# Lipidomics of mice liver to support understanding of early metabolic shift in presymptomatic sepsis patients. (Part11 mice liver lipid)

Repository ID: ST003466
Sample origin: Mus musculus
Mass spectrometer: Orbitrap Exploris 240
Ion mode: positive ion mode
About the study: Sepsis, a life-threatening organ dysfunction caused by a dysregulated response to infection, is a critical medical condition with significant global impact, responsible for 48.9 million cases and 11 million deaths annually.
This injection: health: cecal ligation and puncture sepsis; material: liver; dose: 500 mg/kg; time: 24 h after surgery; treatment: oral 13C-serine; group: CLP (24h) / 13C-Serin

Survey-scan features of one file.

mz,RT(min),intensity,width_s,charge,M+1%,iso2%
1312.369,9.02,4.8e5,5,-,-,-
855.079,9.02,4.5e5,9,-,-,-
809.587,9.02,4.0e5,10,-,-,-
227.451,9.02,3.7e5,4,-,-,-
793.556,9.02,3.7e5,10,-,-,-
1313.354,9.02,3.4e5,5,-,-,-
208.898,9.02,3.3e5,9,-,-,-
902.571,9.02,2.8e5,11,-,-,-
780.551,9.02,2.6e5,7,-,-,-
614.485,9.02,2.5e5,7,-,-,-
1270.871,9.03,1.2e6,5,-,-,-
941.558,9.03,8.4e5,8,-,-,-
208.653,9.03,8.2e5,8,-,-,-
887.570,9.03,8.2e5,5,2,89,-
986.539,9.03,7.8e5,10,1,85,-
1262.386,9.03,7.0e5,6,2,111,-
940.544,9.03,4.4e5,8,-,-,-
501.756,9.03,3.7e5,10,-,-,-
1320.872,9.03,3.6e5,4,-,-,-
1296.876,9.04,1.3e6,6,2,119,-
1271.374,9.04,6.8e5,6,-,-,-
208.647,9.04,4.8e5,10,-,-,-
1304.363,9.04,4.8e5,6,2,107,-
908.522,9.04,3.2e5,9,-,-,-
845.591,9.05,1.3e6,5,2,108,-
1305.370,9.05,7.3e5,5,-,-,-
914.540,9.05,7.2e5,10,1,56,60
1273.381,9.05,5.6e5,5,2,115,-
903.574,9.05,4.4e5,9,-,-,-
807.571,9.05,4.3e5,14,-,-,-
926.577,9.05,4.1e5,10,-,-,-
225.131,9.05,2.6e5,6,-,-,-
1018.556,9.06,9.6e5,10,1,58,-
991.567,9.06,7.5e5,10,1,74,54
792.553,9.06,6.5e5,9,-,-,-
954.549,9.06,5.9e5,8,1,80,-
922.573,9.06,5.1e5,9,-,-,-
1270.371,9.06,4.4e5,7,-,-,-
889.577,9.06,4.4e5,9,-,-,-
405.786,9.06,3.6e5,6,-,-,-
745.552,9.06,3.2e5,3,-,-,-
935.539,9.06,2.8e5,12,-,-,-
808.585,9.07,7.2e5,10,-,-,-
925.577,9.08,1.2e6,8,-,-,-
468.389,9.08,3.3e5,12,-,-,-
776.521,9.08,3.0e5,9,-,-,-
770.560,9.08,2.9e5,10,-,-,-
773.528,9.09,3.4e5,7,-,-,-
796.581,9.09,2.8e5,5,-,-,-
528.411,9.09,1.9e5,20,-,-,-
331.248,9.09,1.7e5,4,-,-,-
769.557,9.12,7.4e5,11,-,-,-
496.421,9.12,1.5e5,11,-,-,-
882.599,9.13,5.5e5,8,1,55,-
222.112,9.13,2.7e5,17,-,-,-
790.536,9.13,2.0e5,6,-,-,-
716.437,9.13,1.8e5,4,-,-,-
772.526,9.14,5.4e5,8,-,-,-
840.573,9.14,2.6e5,6,1,49,-
236.168,9.14,1.6e5,13,-,-,-
1044.203,9.14,1.5e5,5,1,97,-
818.277,9.14,1.5e5,6,-,-,-
361.366,9.14,1.4e5,15,-,-,-
861.673,9.14,1.3e5,3,-,-,-
752.552,9.15,2.3e5,15,-,-,-
734.636,9.15,2.2e5,4,-,-,-
350.254,9.15,1.7e5,16,-,-,-
245.100,9.15,1.4e5,15,-,-,-
371.240,9.16,4.1e5,24,-,-,-
818.523,9.16,2.7e5,9,-,-,-
776.571,9.16,2.0e5,5,-,-,-
540.447,9.16,1.5e5,14,-,-,-
924.269,9.16,1.3e5,13,-,-,-
368.425,9.17,1.2e5,13,-,-,-
890.531,9.17,1.2e5,4,-,-,-
770.605,9.19,5.9e5,17,-,-,-
518.457,9.19,4.7e5,9,1,39,-
473.399,9.19,3.0e5,9,-,-,-
490.426,9.21,5.8e5,9,1,37,-
546.488,9.21,4.4e5,8,1,38,-
789.577,9.21,1.3e5,5,-,-,-
532.473,9.22,2.5e5,7,1,36,-
771.609,9.24,3.0e5,13,-,-,-
474.402,9.24,1.3e5,7,-,-,-
282.905,9.25,2.8e5,17,-,-,-
581.455,9.27,2.3e5,9,-,-,-
288.922,9.28,2.8e5,16,-,-,-
1194.818,9.29,3.2e5,11,1,75,34
1215.747,9.30,2.8e5,8,1,72,45
1222.850,9.32,1.8e5,7,-,-,-
232.928,9.32,1.6e5,12,-,-,-
424.363,9.32,1.5e5,7,1,43,-
848.516,9.33,1.5e5,11,-,-,-
792.554,9.36,5.7e5,11,-,-,-
832.581,9.37,3.9e5,8,-,-,-
896.498,9.37,2.2e5,4,-,-,-
610.185,9.37,2.1e5,9,-,-,-
572.437,9.38,1.6e5,16,-,-,-
703.469,9.39,6.7e5,15,1,54,-
710.573,9.39,4.6e5,10,-,-,-
829.558,9.39,3.6e5,4,-,-,-
980.514,9.39,3.4e5,14,-,-,-
840.527,9.40,8.5e5,12,-,-,-
867.542,9.40,7.4e5,12,1,68,-
816.565,9.40,6.0e5,10,-,-,-
994.526,9.40,4.7e5,13,-,-,-
828.554,9.40,4.0e5,14,-,-,-
914.528,9.40,3.1e5,3,-,-,-
843.528,9.40,3.1e5,4,-,-,-
388.254,9.40,2.1e5,8,-,-,-
464.748,9.41,4.7e5,12,-,-,-
783.523,9.41,4.0e5,11,-,-,-
809.041,9.41,3.6e5,10,2,95,-
400.773,9.41,1.7e5,5,-,-,-
687.497,9.42,1.0e6,8,-,-,-
784.071,9.42,8.0e5,9,-,-,-
848.047,9.42,6.7e5,9,-,-,-
1161.353,9.42,6.3e5,8,2,71,-
684.545,9.42,4.7e5,8,-,-,-
974.498,9.42,4.6e5,5,-,-,-
1230.811,9.42,3.7e5,8,-,-,-
1193.343,9.44,9.3e5,3,2,96,-
919.555,9.44,5.9e5,8,1,47,-
815.561,9.44,5.2e5,10,-,-,-
834.679,9.44,4.4e5,11,-,-,-
1225.329,9.44,3.6e5,6,-,-,-
835.519,9.44,2.7e5,7,-,-,-
912.527,9.45,1.2e6,14,-,-,-
1151.363,9.45,1.1e6,6,2,179,-
813.551,9.45,1.0e6,10,-,-,-
944.539,9.45,9.5e5,12,-,-,-
1209.349,9.45,6.0e5,7,2,89,-
227.450,9.45,3.8e5,10,-,-,-
1227.333,9.45,3.8e5,7,2,138,-
203.086,9.46,1.3e6,10,-,-,-
801.548,9.46,9.2e5,9,-,-,-
881.537,9.46,5.4e5,11,-,-,-
1201.834,9.46,5.2e5,9,-,-,-
879.031,9.46,5.1e5,5,-,-,-
700.527,9.46,5.0e5,9,-,-,-
526.432,9.46,3.6e5,14,-,-,-
757.621,9.46,3.4e5,7,-,-,-
822.596,9.46,3.3e5,3,-,-,-
845.539,9.47,1.2e6,12,-,-,-
683.544,9.47,9.8e5,10,-,-,-
1159.349,9.47,9.6e5,6,2,160,-
842.527,9.47,6.0e5,10,-,-,-
841.528,9.47,4.9e5,13,-,-,-
840.033,9.47,4.4e5,6,-,-,-
845.036,9.47,4.0e5,9,-,-,-
817.069,9.47,3.8e5,5,2,99,-
1222.826,9.47,3.7e5,5,-,-,-
958.594,9.47,2.9e5,8,-,-,-
438.379,9.47,2.9e5,12,-,-,-
814.052,9.48,1.1e6,10,2,65,-
847.545,9.48,6.7e5,10,-,-,-
945.545,9.48,6.2e5,12,-,-,-
389.397,9.48,4.1e5,17,-,-,-
783.639,9.48,4.1e5,8,-,-,-
1164.358,9.48,4.0e5,4,-,-,-
866.527,9.48,3.9e5,10,-,-,-
798.599,9.49,1.3e6,10,1,80,-
399.770,9.49,1.0e6,13,2,65,-
818.639,9.49,6.8e5,13,1,64,-
902.512,9.49,5.6e5,8,-,-,-
834.511,9.49,4.1e5,14,-,-,-
304.300,9.49,3.5e5,18,-,-,-
781.063,9.50,8.0e5,9,2,70,-
846.542,9.50,7.2e5,10,-,-,-
833.673,9.50,7.0e5,9,-,-,-
913.528,9.50,6.7e5,14,-,-,-
1224.331,9.50,4.8e5,7,-,-,-
688.498,9.50,3.9e5,14,-,-,-
926.253,9.50,3.7e5,5,-,-,-
880.534,9.51,7.7e5,12,-,-,-
820.586,9.51,7.6e5,9,-,-,-
482.405,9.51,3.6e5,5,-,-,-
846.309,9.51,3.0e5,8,-,-,-
371.101,9.51,2.9e5,7,-,-,-
848.310,9.52,2.9e5,5,-,-,-
895.184,9.53,6.5e5,11,1,84,77
528.411,9.53,2.5e5,4,-,-,-
361.366,9.54,1.3e5,6,-,-,-
440.358,9.56,1.7e5,7,-,-,-
830.565,9.56,1.4e5,4,-,-,-
690.262,9.58,2.1e5,4,-,-,-
920.560,9.59,2.3e5,4,-,-,-
540.446,9.59,1.5e5,4,-,-,-
226.159,9.59,1.2e5,3,-,-,-
496.421,9.60,1.7e5,6,-,-,-
371.240,9.61,4.1e5,11,-,-,-
804.567,9.61,3.0e5,4,-,-,-
582.556,9.61,2.4e5,3,-,-,-
596.573,9.62,3.8e5,5,-,-,-
716.524,9.62,2.7e5,6,-,-,-
932.622,9.62,2.4e5,3,-,-,-
1098.011,9.63,1.3e6,6,1,101,81
597.594,9.63,3.6e5,7,-,-,-
808.079,9.66,4.5e5,5,-,-,-
274.274,9.68,2.9e5,7,-,-,-
